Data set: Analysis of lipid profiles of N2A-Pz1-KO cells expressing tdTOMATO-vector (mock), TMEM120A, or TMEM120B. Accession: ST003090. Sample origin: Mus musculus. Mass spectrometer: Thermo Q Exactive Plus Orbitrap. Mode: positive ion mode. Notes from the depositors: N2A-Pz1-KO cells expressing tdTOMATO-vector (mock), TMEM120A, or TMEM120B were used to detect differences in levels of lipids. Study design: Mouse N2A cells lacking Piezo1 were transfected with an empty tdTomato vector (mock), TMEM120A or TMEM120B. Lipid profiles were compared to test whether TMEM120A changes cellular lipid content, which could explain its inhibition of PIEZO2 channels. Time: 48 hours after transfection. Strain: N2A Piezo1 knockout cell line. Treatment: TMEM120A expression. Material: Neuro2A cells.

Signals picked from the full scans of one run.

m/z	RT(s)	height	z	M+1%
798.7171	927	1.6e5	1	62
923.8095	927	1.5e5	-	-
627.5330	927	9.2e4	-	-
622.5763	928	4.1e5	1	47
857.6832	928	1.3e5	-	-
843.7469	928	1.2e5	-	-
936.8216	928	2.3e5	1	66
680.7477	928	9.3e4	-	-
710.6648	929	1.8e5	1	51
869.7985	929	1.2e5	-	-
922.8061	929	2.2e5	-	-
696.6133	930	3.6e5	1	45
784.7016	930	3.1e5	1	54
879.7467	930	2.7e5	-	-
950.7541	930	1.5e5	-	-
397.3824	930	1.1e5	-	-
584.5598	930	1.5e5	-	-
668.6545	930	1.3e5	-	-
895.8143	930	1.2e5	-	-
518.4928	930	9.8e4	-	-
842.7437	931	1.9e5	-	-
860.7305	931	9.6e4	1	63
758.7225	931	9.4e4	1	58
868.7955	931	2.2e5	-	-
600.5557	931	1.8e5	1	40
726.6971	931	1.4e5	-	-
852.8001	931	8.9e4	-	-
878.7433	932	4.5e5	-	-
903.7600	932	4.1e5	-	-
894.8112	932	1.9e5	-	-
868.7599	932	1.6e5	-	-
496.5084	932	1.3e5	-	-
479.4818	932	1.1e5	-	-
397.3673	932	9.4e4	-	-
724.6459	932	9.3e4	-	-
712.6442	933	5.0e5	1	55
810.7174	933	2.1e5	-	-
714.6965	933	2.3e5	1	50
869.7629	933	1.0e5	-	-
768.7433	933	1.0e5	1	56
669.6386	934	1.9e5	-	-
523.5276	934	1.2e5	-	-
729.6357	935	3.2e5	1	47
689.6435	935	1.9e5	-	-
904.7623	935	1.5e5	1	39
425.3984	935	1.5e5	1	32
811.7207	935	9.9e4	-	-
827.7511	935	9.2e4	-	-
663.6280	935	4.7e5	1	43
703.6202	935	4.4e5	1	46
691.6202	935	3.7e5	1	46
528.5348	935	2.6e5	1	32
383.3302	935	2.0e5	1	28
684.6869	935	1.9e5	-	-
822.7113	935	1.7e5	-	-
770.7591	935	1.5e5	-	-
412.4508	935	1.1e5	-	-
665.6440	936	4.9e5	1	48
738.6599	936	4.8e5	1	50
621.6174	936	4.7e5	1	50
661.6099	936	3.8e5	1	44
522.5242	936	2.6e5	-	-
756.7432	936	2.2e5	1	63
972.7698	936	1.4e5	1	64
690.6168	936	1.2e5	-	-
750.6962	936	4.3e5	1	50
647.6327	936	1.2e5	1	50
690.6468	936	1.1e5	-	-
683.6736	937	5.5e5	-	-
842.7076	937	2.3e5	1	60
550.5917	937	1.9e5	-	-
548.5397	937	1.8e5	-	-
823.7145	937	1.3e5	-	-
651.7120	937	9.7e4	-	-
341.3046	938	2.5e5	-	-
600.5821	938	1.7e5	-	-
869.7237	938	1.1e5	-	-
764.6019	938	9.2e4	-	-
764.6753	938	3.2e5	-	-
800.7332	938	2.8e5	1	58
797.6349	938	2.2e5	-	-
760.6592	938	2.0e5	1	57
687.6257	938	1.9e5	1	50
980.8035	938	1.6e5	1	81
898.7538	938	1.3e5	-	-
896.7501	939	5.7e5	-	-
554.5502	939	5.0e5	1	36
774.6749	939	1.7e5	1	57
882.7327	940	7.5e5	1	64
828.6489	940	5.3e5	1	57
882.7751	940	1.1e5	-	-
712.6805	940	1.9e5	1	54
826.7479	940	1.6e5	-	-
726.6611	940	1.4e5	-	-
620.6697	940	1.1e5	-	-
826.6699	940	1.1e5	-	-
691.5846	941	6.7e5	1	28
897.7527	941	3.5e5	-	-
581.5500	941	3.3e5	1	47
510.5241	941	1.0e5	-	-
868.7205	941	1.7e5	-	-
765.6787	941	1.6e5	-	-
708.6855	941	1.4e5	-	-
718.6127	941	1.3e5	1	58
796.6314	942	7.6e5	-	-
625.5953	942	3.3e5	-	-
603.5320	942	3.1e5	1	37
924.8218	942	1.6e5	1	67
938.8372	942	1.6e5	-	-
950.8373	942	1.4e5	-	-
963.7266	942	1.7e5	1	68
859.6990	942	1.1e5	1	50
885.7143	942	1.0e5	-	-
880.7590	943	8.2e5	1	59
870.7734	943	9.5e4	-	-
624.5919	943	7.4e5	-	-
520.5084	943	3.1e5	1	43
752.6754	943	2.3e5	1	54
819.6153	943	2.2e5	-	-
939.8404	943	1.2e5	1	72
980.7538	944	6.6e5	1	63
964.8527	944	1.2e5	1	69
629.5472	944	1.1e5	-	-
907.7774	944	1.1e5	-	-
738.6961	944	1.1e5	1	50
985.7091	944	9.1e4	-	-
580.5658	944	2.1e5	1	50
536.5397	944	1.5e5	1	39
426.4663	944	1.4e5	-	-
738.6174	944	9.8e4	-	-
543.5537	945	1.7e5	-	-
612.5911	946	1.0e5	-	-
542.5502	947	4.3e5	-	-
896.8262	947	2.4e5	1	56
922.8422	947	1.4e5	1	77
790.6909	947	1.4e5	-	-
812.7322	947	6.1e5	1	59
854.7786	947	1.5e5	1	65
568.5656	948	2.9e5	-	-
778.6908	948	2.4e5	1	49
728.7026	948	2.1e5	-	-
931.7912	948	1.3e5	-	-
810.7538	948	1.3e5	1	54
856.7228	948	1.0e5	1	62
650.6076	948	9.8e4	-	-
838.7483	949	5.4e5	1	54
828.7642	949	2.3e5	1	63
691.6591	949	1.7e5	1	56
906.7747	949	1.7e5	-	-
908.8260	949	1.4e5	-	-
745.6307	949	1.2e5	-	-
1004.8012	949	1.1e5	-	-
525.5432	949	1.1e5	-	-
978.7851	949	1.1e5	-	-
772.6492	949	1.0e5	-	-
731.6515	950	2.5e5	1	53
649.6484	950	1.7e5	-	-
824.7690	950	1.2e5	-	-
794.7224	950	1.1e5	-	-
569.5691	950	1.1e5	-	-
666.5811	950	7.9e5	1	45
870.7383	950	5.1e5	1	59
752.7117	951	8.5e5	1	53
667.6591	951	5.1e5	1	49
1008.8345	951	1.8e5	-	-
836.7689	951	1.3e5	1	66
524.5398	951	2.6e5	-	-
771.6462	951	1.9e5	-	-
507.5131	951	1.8e5	1	35
533.5288	951	1.7e5	1	48
750.6751	951	9.7e4	1	60
550.5555	952	7.7e5	1	41
736.6594	952	1.2e5	1	58
690.6444	952	9.3e4	-	-
1009.8375	952	1.3e5	-	-
692.5968	953	5.8e5	1	50
1055.5879	953	2.1e5	1	52
778.7273	953	1.8e5	-	-
757.6672	953	1.2e5	1	62
754.7178	953	9.2e4	-	-
710.7011	954	3.6e5	-	-
804.7065	954	1.3e5	1	54
684.6856	954	8.0e5	1	47
693.6753	954	1.3e5	-	-
584.5969	955	7.3e5	-	-
559.5752	955	1.8e5	-	-
850.7848	955	1.3e5	1	67
922.7690	955	1.2e5	1	69
797.6616	955	1.1e5	-	-
754.6911	956	3.5e5	-	-
711.7047	956	2.0e5	-	-
1155.5816	956	1.0e5	1	56
648.7009	956	1.0e5	1	43
779.7304	956	9.3e4	-	-
576.5709	956	1.6e5	1	43
798.6770	956	1.4e5	-	-
882.7753	957	2.5e5	-	-
585.6004	957	3.1e5	1	19
566.5580	957	2.2e5	-	-
897.7931	957	1.8e5	1	31
